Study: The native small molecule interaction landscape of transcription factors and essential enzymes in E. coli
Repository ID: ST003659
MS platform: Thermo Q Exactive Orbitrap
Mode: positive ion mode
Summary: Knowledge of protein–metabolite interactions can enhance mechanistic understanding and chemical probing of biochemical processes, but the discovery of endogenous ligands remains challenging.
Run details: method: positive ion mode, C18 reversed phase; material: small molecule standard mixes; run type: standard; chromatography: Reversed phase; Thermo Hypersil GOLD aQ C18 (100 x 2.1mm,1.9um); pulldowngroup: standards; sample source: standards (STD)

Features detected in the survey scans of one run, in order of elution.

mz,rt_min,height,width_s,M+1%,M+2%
153.018,3.46,2.8e5,5,-,-
357.026,3.46,2.7e5,5,13,-
569.101,3.46,2.6e5,4,28,-
431.097,3.48,4.3e5,6,22,-
461.107,3.49,1.2e6,5,22,4
287.055,3.51,7.1e6,7,17,2
373.000,3.51,3.0e5,8,27,-
444.201,3.53,2.7e5,5,36,-
271.060,3.55,4.2e7,5,16,1
342.264,3.55,2.6e6,6,21,2
357.005,3.55,1.5e6,5,17,-
293.042,3.55,7.6e5,5,19,-
594.024,3.55,5.3e5,4,60,-
390.133,3.56,1.4e6,5,26,-
224.128,3.56,2.9e5,267,-,-
181.122,3.60,2.4e6,5,13,-
378.145,3.62,7.9e6,5,23,3
388.155,3.62,3.2e5,5,28,-
418.168,3.63,8.0e5,4,24,-
358.111,3.63,4.6e5,5,20,-
214.090,3.63,4.0e5,7,9,-
397.187,3.65,3.2e6,5,23,3
199.097,3.65,1.5e6,5,23,-
400.212,3.65,3.1e5,5,27,-
438.203,3.69,5.9e5,9,29,5
450.191,3.71,6.0e5,5,28,-
270.088,3.71,4.5e5,5,-,-
565.071,3.71,3.3e5,5,29,-
271.060,3.72,3.2e7,8,16,2
594.025,3.72,1.6e6,6,39,9
357.006,3.72,1.1e6,6,18,3
297.057,3.72,4.6e5,9,16,-
311.072,3.72,3.1e5,9,17,-
457.245,3.74,8.4e5,10,26,4
372.181,3.74,3.4e5,4,27,-
340.155,3.76,3.9e5,5,22,-
390.134,3.81,1.4e6,5,25,-
330.134,3.83,3.3e5,4,21,-
445.161,3.83,2.8e5,227,-,-
292.097,3.83,2.7e5,4,23,-
464.283,3.85,2.6e7,5,30,3
554.224,3.85,2.2e6,5,31,19
522.287,3.85,1.7e6,4,31,4
482.294,3.85,1.5e6,4,29,3
536.213,3.85,1.3e6,5,35,7
538.251,3.85,4.1e5,4,27,-
209.154,3.85,3.7e5,5,11,-
213.146,3.85,3.5e5,5,-,-
518.202,3.85,3.2e5,4,29,-
627.253,3.85,3.1e5,4,42,-
305.136,3.85,3.1e5,5,14,-
177.055,3.87,4.3e5,5,-,-
208.079,3.89,6.9e6,5,12,5
284.074,3.90,6.5e5,4,18,-
226.180,3.92,3.9e5,5,13,-
246.243,3.92,3.2e5,7,14,-
268.155,3.92,2.8e5,5,-,-
301.073,3.94,2.4e6,5,14,8
158.154,3.94,1.8e6,5,10,-
511.200,3.94,1.4e6,3,-,-
315.089,3.94,8.4e5,5,15,12
283.063,3.94,7.9e5,5,14,-
285.101,3.94,4.1e5,5,-,-
281.081,3.94,3.9e5,5,-,-
255.159,3.94,3.6e5,5,18,-
328.097,3.94,3.5e5,5,-,-
251.126,3.96,6.2e6,5,13,-
165.128,3.96,5.4e6,5,12,-
415.202,3.96,2.8e6,5,27,4
193.122,3.96,1.3e6,5,14,-
197.154,3.96,1.3e6,5,14,-
243.159,3.96,1.2e6,5,14,-
257.175,3.96,9.6e5,5,16,-
585.215,3.96,7.9e5,4,32,-
361.076,3.96,4.6e5,6,20,-
229.144,3.96,3.9e5,5,-,-
183.138,3.96,3.2e5,5,-,-
325.141,3.98,3.4e6,4,20,-
303.159,3.98,3.1e6,5,20,-
320.186,3.98,2.0e6,5,19,-
357.078,3.98,9.6e5,4,20,50
403.084,3.98,8.5e5,4,23,-
323.125,3.98,8.2e5,5,18,-
358.111,3.98,7.3e5,6,27,-
321.110,3.98,6.5e5,9,21,-
355.063,3.98,5.8e5,4,19,-
387.111,3.98,4.2e5,4,20,-
393.055,3.98,2.7e5,4,22,34
283.133,3.99,1.4e6,6,18,-
316.154,3.99,1.2e6,7,20,-
223.133,3.99,3.7e5,6,13,-
318.170,3.99,3.7e5,6,19,-
225.149,4.01,4.8e5,10,15,-
560.263,4.01,3.9e5,4,28,-
462.267,4.03,1.5e7,5,29,3
480.278,4.03,8.9e6,5,30,3
570.219,4.03,3.9e6,5,31,15
498.289,4.03,3.7e6,5,29,4
538.282,4.03,2.2e6,5,28,4
533.326,4.03,1.1e6,5,30,-
516.299,4.03,1.1e6,5,30,-
611.222,4.03,5.3e5,4,45,-
554.246,4.03,4.5e5,4,29,-
337.253,4.03,2.9e5,5,27,-
283.096,4.05,3.6e6,4,19,-
198.185,4.05,3.9e5,5,11,-
179.107,4.05,2.7e5,8,11,-
223.064,4.08,3.4e5,13,-,-
443.233,4.10,5.7e7,5,31,5
340.154,4.10,9.2e5,5,24,-
439.233,4.10,3.1e5,5,24,-
209.154,4.10,3.0e5,6,13,-
314.139,4.12,3.5e5,5,-,-
330.136,4.12,2.7e5,5,19,-
386.179,4.13,1.3e6,5,22,4
384.163,4.13,5.5e5,5,-,-
385.171,4.13,5.1e5,4,-,-
335.183,4.13,5.0e5,6,18,-
196.079,4.13,5.0e5,5,12,-
267.196,4.13,2.9e5,6,17,-
311.185,4.15,1.4e7,4,19,2
333.167,4.15,4.3e6,4,19,2
209.117,4.15,2.1e6,4,13,-
255.123,4.15,1.5e6,4,16,-
237.112,4.15,1.3e6,4,14,-
293.175,4.15,1.0e6,5,17,-
191.107,4.15,4.8e5,5,11,-
181.122,4.15,3.5e5,5,11,-
383.115,4.15,3.1e5,4,18,-
397.131,4.15,2.6e5,4,22,-
277.180,4.19,1.5e6,5,19,-
203.107,4.19,9.9e5,5,14,-
165.055,4.19,8.3e5,5,10,-
317.173,4.19,8.2e5,5,18,-
161.096,4.19,8.0e5,5,14,-
221.117,4.19,5.0e5,5,13,-
299.162,4.19,4.3e5,5,20,-
308.164,4.22,8.6e6,5,21,2
307.157,4.22,3.9e6,5,-,-
306.149,4.22,2.5e6,5,-,-
264.102,4.22,7.1e5,4,18,-
263.094,4.22,3.8e5,5,-,-
322.144,4.22,3.0e5,6,23,-
291.126,4.22,2.9e5,5,-,-
422.197,4.24,6.9e5,9,29,-
295.191,4.26,1.0e6,6,17,-
363.178,4.26,6.5e5,4,19,-
358.223,4.26,3.0e5,5,17,-
265.180,4.28,7.4e5,6,17,-
464.284,4.29,2.1e7,4,29,3
482.294,4.29,5.8e6,4,30,3
500.305,4.29,3.7e6,4,28,3
554.224,4.29,3.5e6,4,31,13
522.287,4.29,2.9e6,5,30,3
544.268,4.29,7.3e5,4,28,-
595.227,4.29,6.1e5,4,44,13
538.251,4.29,4.0e5,5,29,-
513.234,4.29,3.8e5,4,25,-
207.138,4.29,2.9e5,6,16,-
317.081,4.29,2.7e5,4,-,-
612.182,4.29,2.7e5,4,30,45
415.212,4.31,1.4e6,5,26,-
195.102,4.33,7.2e5,5,11,-
293.175,4.35,1.5e6,6,20,-
412.285,4.35,6.9e5,5,30,-
430.295,4.35,6.6e5,5,28,-
258.059,4.35,3.0e5,10,-,-
315.157,4.35,2.9e5,5,12,-
241.056,4.36,4.1e7,6,5,4
242.064,4.36,1.0e7,4,18,5
199.045,4.36,7.9e6,5,11,5
240.048,4.36,6.2e6,5,-,-
200.053,4.36,5.8e6,5,12,4
167.073,4.36,1.5e6,4,13,-
341.988,4.36,6.7e5,5,16,-
198.037,4.36,4.8e5,5,-,-
264.045,4.36,3.4e5,4,-,-
226.032,4.36,3.1e5,5,14,-
325.201,4.40,8.8e5,4,21,-
237.149,4.40,8.3e5,5,15,-
387.193,4.40,6.6e5,5,20,-
274.274,4.44,4.7e6,7,18,1
295.097,4.44,2.7e5,4,20,-
357.280,4.45,3.4e5,5,26,-
290.269,4.49,1.4e6,7,17,4
395.364,4.51,5.6e6,5,26,3
230.248,4.51,3.9e6,5,15,1
354.285,4.51,7.6e5,5,18,-
223.064,4.51,3.1e5,9,-,-
417.346,4.51,2.9e5,5,26,-
359.241,4.51,2.8e5,5,-,-
258.280,4.54,4.8e5,7,17,-
277.180,4.56,2.6e5,7,17,-
235.170,4.58,2.6e6,6,16,-
195.175,4.58,8.5e5,6,14,-
306.149,4.58,6.2e5,6,23,-
274.147,4.62,6.2e5,7,13,-
259.123,4.62,4.8e5,7,19,-
249.185,4.64,8.4e5,6,18,-
361.147,4.64,3.1e5,8,22,-
355.264,4.66,9.8e5,6,25,-
373.274,4.67,4.6e5,6,27,-
309.113,4.67,2.8e5,4,23,-
277.110,4.75,7.5e5,6,12,9
187.170,4.75,4.7e5,4,-,-
291.126,4.75,3.6e5,6,13,-
263.095,4.75,2.6e5,6,-,-
286.147,4.77,3.6e5,7,23,-
200.201,4.84,2.9e5,5,-,-
301.141,4.86,3.8e6,6,17,2
279.159,4.86,1.9e6,6,18,1
205.086,4.86,1.3e6,6,13,-
379.084,4.86,3.9e5,6,20,16
273.091,4.89,3.1e7,5,21,2
295.073,4.89,1.1e6,6,21,20
275.104,4.93,4.1e6,5,19,-
353.047,4.93,1.3e6,4,21,10
337.075,4.93,2.8e5,5,-,-
299.062,4.93,2.8e5,8,-,-
191.143,4.98,2.7e5,7,-,-
349.137,5.04,7.3e5,8,21,-
357.279,5.06,2.2e7,5,26,4
415.282,5.06,2.7e6,5,27,4
302.306,5.06,1.2e6,8,19,-
339.269,5.06,1.0e6,5,26,-
447.219,5.06,9.4e5,5,28,20
375.289,5.06,5.4e5,5,31,-
384.163,5.06,3.1e5,10,25,-
318.300,5.07,4.6e5,8,21,-
258.279,5.13,3.0e5,8,16,-
309.204,5.15,1.4e6,7,17,-
199.170,5.15,5.8e5,7,13,-
425.215,5.17,3.2e5,6,20,-
228.233,5.31,6.9e5,10,15,-
592.542,5.39,6.8e5,6,35,8
223.064,5.44,7.2e5,7,-,-
237.080,5.44,5.1e5,7,-,-
225.043,5.44,2.6e5,7,-,-
427.246,5.48,9.6e5,6,27,-
407.280,5.48,8.5e5,6,26,-
429.262,5.48,8.5e5,15,27,4
405.264,5.48,3.8e5,6,25,-
251.047,5.48,2.6e5,6,-,-
424.364,5.59,3.2e5,10,26,-
285.243,5.59,3.2e5,7,19,-
468.390,5.61,5.8e5,11,27,4
512.416,5.61,5.6e5,12,30,5
556.443,5.61,4.1e5,12,33,-
600.469,5.61,2.6e5,13,38,-
389.269,5.67,9.1e5,11,24,-
427.246,5.72,7.9e5,8,25,-
405.264,5.74,3.2e5,7,28,-
330.337,5.76,3.0e5,11,23,-
637.306,5.78,3.7e6,5,38,8
654.332,5.78,8.5e5,5,36,9
659.288,5.78,6.8e5,5,36,-
475.298,5.79,6.1e5,13,33,6
371.101,5.79,3.5e5,6,29,21
658.511,5.86,3.0e5,10,39,-
482.405,5.88,1.2e6,10,27,5
526.432,5.88,9.9e5,10,32,6
438.379,5.88,8.0e5,10,27,5
570.458,5.88,6.6e5,10,34,6
443.335,5.88,4.9e5,10,26,-
614.484,5.88,4.7e5,10,35,7
399.308,5.88,2.9e5,11,25,-
487.361,5.88,2.9e5,10,27,-
321.261,5.90,4.7e5,58,-,-
299.062,5.97,1.2e6,6,-,-
297.083,5.97,9.3e5,6,-,-
281.051,5.97,3.4e5,6,-,-
409.115,5.97,3.3e5,6,28,16
313.077,5.97,2.7e5,6,-,-
256.264,5.99,3.6e6,6,18,1
353.266,6.13,2.0e7,5,21,2
313.274,6.13,1.6e7,6,20,2
331.284,6.13,6.4e6,6,21,2
239.237,6.13,1.3e6,6,15,-
431.209,6.13,1.3e6,6,25,20
341.287,6.13,8.1e5,90,23,-
379.262,6.13,6.6e5,7,20,-
540.447,6.13,5.8e5,10,32,7
374.307,6.13,4.4e5,7,21,-
257.247,6.13,4.2e5,5,17,-
271.263,6.13,4.1e5,7,18,-
348.311,6.13,3.5e5,6,22,-
357.281,6.13,3.1e5,8,22,-
413.324,6.13,2.6e5,11,26,-
496.421,6.15,8.0e5,10,29,6
452.394,6.15,6.0e5,10,29,-
584.473,6.15,4.3e5,9,32,-
457.350,6.15,3.5e5,13,28,-
282.279,6.17,2.2e6,10,19,2
323.277,6.17,6.7e5,84,21,35
351.206,6.34,1.5e7,5,23,3
350.199,6.34,3.5e6,5,-,-
226.951,6.39,5.2e5,13,-,-
371.101,6.41,1.3e6,6,28,18
338.342,6.41,9.8e5,6,25,-
355.070,6.41,7.8e5,6,26,17
355.303,6.41,4.3e5,75,-,-
478.178,6.41,4.0e5,6,39,26
381.317,6.41,3.0e5,42,-,-
406.329,6.41,2.9e5,7,32,-
311.167,6.48,1.5e6,7,19,20
329.177,6.48,1.4e6,7,18,-
343.193,6.48,9.9e5,6,18,6
271.263,6.48,9.1e5,5,18,-
567.407,6.48,2.8e5,5,34,-
365.285,6.50,8.4e5,52,22,-
379.300,6.50,5.3e5,48,-,-
284.295,6.51,4.1e6,6,18,2
326.295,6.51,1.9e6,57,-,-
306.277,6.51,2.9e5,6,33,-
358.368,6.51,2.9e5,13,24,-
517.308,6.53,3.2e5,6,36,-
557.209,6.57,7.0e5,6,23,-
310.310,6.60,6.3e5,8,-,-
327.289,6.60,2.8e5,50,24,-
381.297,6.62,2.8e7,6,23,3
341.305,6.62,1.9e7,6,23,3
359.315,6.62,9.2e6,6,23,3
325.292,6.62,8.7e6,55,-,-
459.240,6.62,1.5e6,6,26,19
267.268,6.62,1.4e6,6,19,-
376.342,6.62,8.5e5,6,21,-
407.293,6.62,7.9e5,7,25,-
285.279,6.62,6.2e5,6,21,-
299.294,6.62,5.5e5,6,22,-
402.338,6.62,4.7e5,6,30,-
449.211,6.62,2.9e5,6,30,35
712.644,6.63,3.5e5,6,50,-
391.284,6.70,2.1e7,5,27,4
413.266,6.70,1.6e7,5,26,4
279.159,6.70,2.6e6,5,18,-
436.342,6.70,1.2e6,5,30,7
491.209,6.70,8.1e5,5,30,19
167.034,6.70,8.0e5,5,9,-
803.543,6.70,5.0e5,4,54,-
163.039,6.70,3.6e5,6,-,-
422.326,6.70,3.2e5,5,-,-
371.315,6.75,8.3e5,6,25,-
393.298,6.75,5.1e5,6,25,-
552.197,6.75,4.3e5,6,46,34
269.226,6.80,1.3e6,5,21,-
328.240,6.80,2.9e5,5,-,-
459.302,6.82,1.2e6,6,30,5
489.313,6.82,7.5e5,6,28,-
369.318,6.83,5.3e5,60,-,-
226.951,6.92,4.0e5,5,-,-
432.332,6.92,2.7e5,6,27,-
585.240,6.96,2.8e6,6,24,4
339.198,6.96,1.4e6,7,19,20
357.208,6.96,1.0e6,7,21,-
371.224,6.96,7.7e5,6,20,-
590.196,6.96,7.2e5,6,26,-
299.294,6.96,3.7e5,7,22,-
312.326,6.97,5.6e5,6,24,-
338.342,7.02,2.2e6,7,23,2
219.174,7.02,3.6e5,6,-,-
801.552,7.04,3.7e5,5,53,-
585.270,7.06,2.2e6,5,33,8
492.193,7.06,6.5e5,8,39,25
584.263,7.06,5.7e5,6,-,-
409.329,7.06,3.0e5,6,26,-
299.139,7.08,7.7e5,6,18,-
494.319,7.11,7.1e6,5,31,5
477.293,7.11,5.7e6,5,29,5
499.275,7.11,2.6e6,5,28,5
421.230,7.11,1.7e6,5,26,5
365.167,7.11,8.7e5,5,20,-
522.351,7.11,4.6e5,6,34,-
253.042,7.11,3.6e5,5,-,-
508.335,7.11,2.8e5,5,-,-
385.331,7.11,2.7e5,96,-,-
328.321,7.13,4.2e5,5,-,-
647.422,7.13,2.7e5,6,41,-
271.263,7.14,3.7e5,7,21,26
367.300,7.14,3.5e5,72,23,-
581.569,7.14,2.8e5,5,54,-
383.334,7.16,4.6e5,70,-,-
359.333,7.16,3.3e5,46,-,-
587.309,7.25,7.1e5,7,42,9
453.441,7.25,2.6e5,9,32,-
679.449,7.28,4.1e5,5,48,-
613.272,7.31,7.4e6,5,25,4
618.227,7.31,2.4e6,5,25,5
678.507,7.35,1.0e6,139,-,-
310.309,7.35,3.3e5,26,-,-
593.598,7.38,1.8e7,19,43,9
566.212,7.38,4.5e5,9,45,34
615.580,7.40,4.5e6,20,41,9
638.656,7.40,6.9e5,20,43,9
476.198,7.42,1.6e6,5,38,24
369.121,7.42,5.3e5,6,30,15
459.172,7.42,4.7e5,6,38,23
481.154,7.42,4.0e5,5,36,25
443.140,7.42,3.0e5,5,39,-
343.339,7.45,3.9e7,92,27,3
632.276,7.45,1.6e6,5,28,-
